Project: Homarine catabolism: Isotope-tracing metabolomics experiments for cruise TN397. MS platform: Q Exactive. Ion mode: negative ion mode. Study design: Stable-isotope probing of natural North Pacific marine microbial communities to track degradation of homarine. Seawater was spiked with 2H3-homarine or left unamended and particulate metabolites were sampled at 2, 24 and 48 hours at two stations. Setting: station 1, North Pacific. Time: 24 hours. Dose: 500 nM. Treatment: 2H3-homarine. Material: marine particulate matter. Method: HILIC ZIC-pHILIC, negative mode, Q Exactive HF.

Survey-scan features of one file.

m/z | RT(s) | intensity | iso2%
161.082 | 297 | 2.3e5 | -
202.073 | 297 | 1.9e5 | -
160.051 | 297 | 1.8e5 | -
107.037 | 297 | 1.8e5 | -
200.094 | 297 | 1.6e5 | -
110.043 | 297 | 1.5e5 | -
151.062 | 297 | 1.3e5 | -
225.089 | 297 | 1.3e5 | -
184.062 | 297 | 1.3e5 | -
201.078 | 297 | 1.1e5 | -
183.067 | 297 | 1.0e5 | -
122.071 | 297 | 9.7e4 | -
114.935 | 297 | 9.2e4 | -
84.044 | 297 | 9.2e4 | -
82.048 | 297 | 7.5e4 | -
336.328 | 297 | 7.2e4 | -
203.093 | 297 | 6.9e4 | -
114.055 | 297 | 4.7e4 | -
213.089 | 298 | 1.4e5 | -
61.027 | 298 | 1.0e5 | -
119.048 | 298 | 6.7e4 | -
243.100 | 298 | 6.4e4 | -
160.070 | 298 | 5.0e4 | -
78.966 | 301 | 6.0e4 | -
101.023 | 302 | 7.3e4 | -
61.017 | 303 | 3.6e5 | -
154.946 | 305 | 5.5e4 | -
93.020 | 305 | 5.2e4 | -
116.933 | 306 | 5.4e4 | -
83.035 | 307 | 2.0e5 | -
164.071 | 307 | 1.4e5 | -
117.091 | 307 | 6.5e4 | -
215.100 | 307 | 6.3e4 | -
337.907 | 307 | 4.6e4 | -
137.071 | 307 | 4.4e4 | -
114.935 | 308 | 8.7e4 | -
213.089 | 309 | 1.1e5 | -
266.089 | 309 | 7.0e4 | -
137.054 | 309 | 5.8e4 | -
238.128 | 309 | 5.7e4 | -
215.009 | 309 | 4.0e4 | -
191.057 | 310 | 6.0e4 | -
109.941 | 310 | 4.8e4 | -
91.021 | 311 | 2.8e5 | -
172.121 | 311 | 7.5e4 | -
230.105 | 311 | 6.7e4 | -
134.894 | 312 | 5.8e4 | -
90.027 | 313 | 7.4e4 | -
78.918 | 313 | 5.1e4 | -
129.030 | 313 | 4.2e4 | -
126.030 | 313 | 4.2e4 | -
61.004 | 314 | 8.7e4 | -
235.953 | 314 | 4.2e4 | -
256.236 | 315 | 1.6e5 | -
213.089 | 315 | 7.7e4 | -
170.046 | 315 | 3.7e4 | -
129.055 | 317 | 7.3e4 | -
203.093 | 317 | 5.2e4 | -
108.032 | 317 | 5.0e4 | -
74.990 | 317 | 4.5e4 | -
158.035 | 317 | 4.2e4 | -
134.054 | 318 | 3.9e4 | -
189.089 | 319 | 4.7e4 | -
93.000 | 320 | 3.5e5 | -
214.081 | 320 | 1.1e5 | -
68.024 | 321 | 7.9e4 | -
61.004 | 321 | 5.9e4 | -
61.002 | 322 | 2.7e5 | -
200.057 | 322 | 5.8e4 | -
96.019 | 322 | 4.8e4 | -
80.011 | 322 | 3.8e4 | -
61.027 | 323 | 1.1e5 | -
114.935 | 324 | 9.6e4 | -
79.956 | 324 | 9.3e4 | -
293.176 | 324 | 7.5e4 | -
221.154 | 324 | 5.5e4 | -
213.089 | 325 | 1.7e5 | -
193.073 | 325 | 8.5e4 | -
178.061 | 325 | 6.6e4 | -
124.058 | 325 | 6.5e4 | -
61.006 | 325 | 6.3e4 | -
176.057 | 325 | 6.2e4 | -
99.055 | 325 | 6.1e4 | -
124.014 | 325 | 5.4e4 | -
255.100 | 325 | 5.3e4 | -
78.966 | 325 | 5.2e4 | -
226.950 | 325 | 4.0e4 | -
179.057 | 326 | 9.0e4 | -
211.073 | 326 | 7.8e4 | -
201.089 | 326 | 7.1e4 | -
139.062 | 326 | 6.2e4 | -
237.089 | 326 | 4.9e4 | -
199.062 | 326 | 4.2e4 | -
117.928 | 327 | 4.4e4 | -
105.982 | 328 | 5.2e4 | -
119.048 | 328 | 4.7e4 | -
139.937 | 328 | 4.3e4 | -
177.041 | 328 | 4.2e4 | -
119.024 | 329 | 1.6e5 | -
115.029 | 329 | 8.5e4 | -
